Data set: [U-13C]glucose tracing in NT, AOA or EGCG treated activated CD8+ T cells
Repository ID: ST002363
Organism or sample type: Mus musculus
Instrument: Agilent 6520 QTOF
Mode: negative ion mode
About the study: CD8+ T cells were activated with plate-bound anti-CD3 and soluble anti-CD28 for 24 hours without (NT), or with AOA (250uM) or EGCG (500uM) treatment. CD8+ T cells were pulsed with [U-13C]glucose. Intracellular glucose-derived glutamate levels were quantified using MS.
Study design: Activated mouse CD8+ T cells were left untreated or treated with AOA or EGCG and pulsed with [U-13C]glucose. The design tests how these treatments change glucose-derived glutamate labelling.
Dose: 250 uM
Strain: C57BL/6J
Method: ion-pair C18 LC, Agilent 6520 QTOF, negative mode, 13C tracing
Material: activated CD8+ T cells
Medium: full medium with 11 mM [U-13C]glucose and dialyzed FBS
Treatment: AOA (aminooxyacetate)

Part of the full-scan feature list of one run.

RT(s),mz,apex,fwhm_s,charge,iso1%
382,476.966,1.2e3,1,-,-
382,904.936,1.2e3,1,-,-
382,553.974,2.4e3,1,-,-
382,119.036,2.1e3,9,-,-
383,186.088,3.2e3,2,-,-
383,295.063,1.8e3,2,-,-
383,187.999,1.7e3,2,-,-
383,793.851,1.6e3,2,-,-
383,510.880,2.2e3,3,-,-
383,537.896,2.0e3,2,-,-
383,1035.789,2.0e3,1,-,-
383,469.909,1.7e3,2,-,-
383,695.855,1.7e3,1,-,-
383,967.802,1.6e3,1,-,-
383,763.841,1.6e3,1,-,-
383,899.815,1.5e3,1,-,-
383,311.953,1.4e3,2,-,-
383,243.965,1.4e3,2,-,-
383,831.828,1.4e3,2,-,-
383,351.993,1.3e3,2,-,-
383,605.886,1.3e3,2,-,-
383,1171.766,1.3e3,1,-,-
384,238.931,3.3e3,2,-,-
384,104.954,1.9e3,2,-,-
384,714.846,1.9e3,2,-,-
384,284.006,1.8e3,3,-,-
384,401.923,1.7e3,2,-,-
384,627.866,1.5e3,1,-,-
384,181.974,1.4e3,2,-,-
384,888.795,4.1e3,2,-,-
384,956.783,4.1e3,2,-,-
384,1024.770,2.8e3,2,-,-
384,1092.758,1.8e3,1,-,-
384,878.761,1.4e3,1,-,-
384,619.830,2.2e3,2,-,-
384,582.852,2.1e3,2,-,-
384,650.841,1.6e3,2,-,-
384,687.818,1.4e3,2,-,-
384,312.883,1.3e3,1,-,-
384,758.786,4.6e3,3,-,-
384,826.774,3.7e3,2,-,-
384,894.759,2.7e3,2,1,21
384,480.871,2.2e3,3,-,-
384,585.833,2.0e3,3,-,-
384,514.865,1.5e3,2,-,-
384,653.825,1.4e3,2,-,-
384,540.841,1.2e3,2,-,-
385,216.018,3.6e3,3,-,-
385,810.758,2.8e3,4,-,-
385,622.810,2.4e3,3,-,-
385,900.725,1.9e3,4,-,-
385,577.831,1.4e3,4,-,-
385,832.740,2.5e3,4,-,-
385,154.972,1.2e3,7,-,-
385,659.785,1.2e3,4,-,-
385,300.932,3.3e3,6,-,-
385,156.028,3.1e3,2,-,-
386,136.051,3.6e3,3,-,-
386,298.065,3.1e3,3,-,-
386,224.014,2.8e3,2,-,-
386,136.983,2.5e3,5,-,-
386,764.753,2.0e3,3,-,-
386,89.042,2.3e3,3,-,-
386,110.045,2.2e3,3,-,-
386,86.986,1.9e3,7,-,-
386,906.693,1.4e3,3,-,-
386,100.031,1.3e3,3,-,-
386,546.817,1.3e3,5,-,-
386,230.078,2.7e3,3,-,-
386,154.062,2.6e3,4,-,-
386,186.939,2.1e3,5,-,-
386,874.672,2.2e3,2,-,-
386,379.145,2.2e3,3,-,-
387,742.772,4.3e3,5,-,-
387,890.679,2.9e3,4,-,-
387,617.789,1.7e3,3,-,-
387,580.811,1.4e3,1,-,-
387,1032.624,1.4e3,4,-,-
387,748.738,4.0e3,5,-,-
387,442.873,3.3e3,5,-,-
387,884.711,3.0e3,4,-,-
387,868.697,2.7e3,4,-,-
387,583.794,1.5e3,4,-,-
387,654.767,1.5e3,4,-,-
387,726.756,1.3e3,4,-,-
388,214.933,4.0e3,6,-,-
388,874.663,2.5e3,2,-,-
388,852.680,2.1e3,4,-,-
388,688.757,1.8e3,3,-,-
388,572.800,1.4e3,3,-,-
388,504.812,1.4e3,2,-,-
388,146.946,1.3e3,5,-,-
388,578.777,2.1e3,2,-,-
388,754.704,2.1e3,3,-,-
388,496.810,2.0e3,2,-,-
388,709.727,1.3e3,2,-,-
388,494.843,1.2e3,5,-,-
388,664.735,2.7e3,4,-,-
388,612.763,2.7e3,4,-,-
388,541.793,2.3e3,2,-,-
388,948.628,2.2e3,2,-,-
388,575.786,2.2e3,3,-,-
388,567.780,2.0e3,3,-,-
388,683.733,2.0e3,2,-,-
388,646.756,1.8e3,2,-,-
388,1068.586,1.6e3,2,-,-
388,649.745,1.6e3,3,-,-
388,638.750,1.3e3,2,-,-
388,717.731,1.3e3,2,-,-
388,380.853,4.3e3,5,-,-
388,511.800,2.6e3,3,-,-
388,582.768,2.6e3,2,-,-
388,806.685,2.4e3,2,-,-
388,451.823,2.4e3,2,-,-
388,593.763,2.1e3,3,-,-
388,533.785,2.1e3,2,-,-
388,462.813,2.0e3,3,-,-
388,773.703,1.9e3,3,-,-
388,568.796,1.9e3,3,-,-
388,530.797,1.5e3,2,-,-
388,604.757,1.5e3,2,-,-
388,986.621,1.4e3,2,-,-
389,822.690,2.6e3,4,-,-
389,288.887,2.4e3,5,-,-
389,713.720,2.1e3,2,-,-
389,440.830,2.0e3,2,-,-
389,844.676,1.6e3,3,-,-
389,615.823,1.4e3,2,-,-
389,915.644,1.3e3,2,-,-
389,855.669,1.3e3,2,-,-
389,926.638,3.6e3,3,-,-
389,489.818,3.4e3,2,-,-
389,571.781,3.1e3,2,-,-
389,238.910,2.9e3,7,-,-
389,942.649,2.8e3,4,-,-
389,964.632,2.2e3,4,-,-
389,1046.599,2.0e3,2,-,-
389,653.745,2.0e3,2,-,-
389,833.683,1.9e3,2,-,-
389,664.813,1.5e3,4,-,-
389,686.796,1.4e3,1,-,-
389,757.768,1.4e3,3,-,-
389,975.625,1.3e3,3,-,-
389,549.801,4.6e3,3,-,-
389,560.789,3.9e3,2,-,-
389,800.707,3.9e3,4,-,-
389,904.654,3.9e3,3,-,-
389,691.741,3.3e3,3,-,-
389,631.760,3.2e3,3,-,-
389,751.721,2.7e3,3,-,-
389,702.733,2.7e3,2,-,-
389,1024.615,2.4e3,2,-,-
389,953.641,1.9e3,2,-,-
389,893.664,1.7e3,2,-,-
389,1013.622,1.6e3,1,-,-
389,340.858,1.6e3,7,-,-
389,604.839,1.4e3,3,-,-
389,1073.601,1.3e3,1,-,-
389,1084.591,1.2e3,3,-,-
389,582.852,1.2e3,1,-,-
389,980.645,4.0e3,1,-,-
389,729.738,3.5e3,2,-,-
389,467.837,2.9e3,3,-,-
389,931.657,2.8e3,1,-,-
389,1002.630,2.6e3,2,-,-
389,920.668,2.5e3,2,-,-
389,811.698,2.3e3,2,-,-
389,871.678,2.2e3,2,-,-
389,991.637,2.1e3,2,-,-
389,1062.607,1.7e3,1,-,-
389,1040.626,1.7e3,2,-,-
389,1144.574,1.5e3,1,-,-
389,735.782,1.3e3,3,-,-
390,958.663,4.6e3,3,1,20
390,669.758,4.3e3,2,-,-
390,789.715,3.7e3,2,-,-
390,898.686,3.1e3,2,-,-
390,849.695,2.9e3,2,-,-
390,1100.603,2.5e3,1,-,-
390,909.676,2.4e3,2,-,-
390,969.658,2.2e3,2,-,-
390,1029.634,2.0e3,2,-,-
390,1051.615,1.8e3,2,-,-
390,1122.591,1.7e3,2,-,-
390,1089.611,1.5e3,3,-,-
390,1242.546,1.4e3,1,-,-
390,918.684,1.4e3,3,-,-
390,1160.585,1.3e3,1,-,-
390,1220.572,1.2e3,3,-,-
390,767.735,4.6e3,3,-,-
390,778.725,4.5e3,2,-,-
390,827.712,4.1e3,3,-,-
390,947.673,4.0e3,2,-,-
390,887.693,3.9e3,2,-,-
390,1007.652,3.9e3,2,-,-
390,1078.623,3.5e3,1,-,-
390,1018.642,2.6e3,3,-,-
390,1198.580,2.1e3,1,-,-
390,831.377,1.8e3,1,-,-
390,864.036,1.8e3,2,-,-
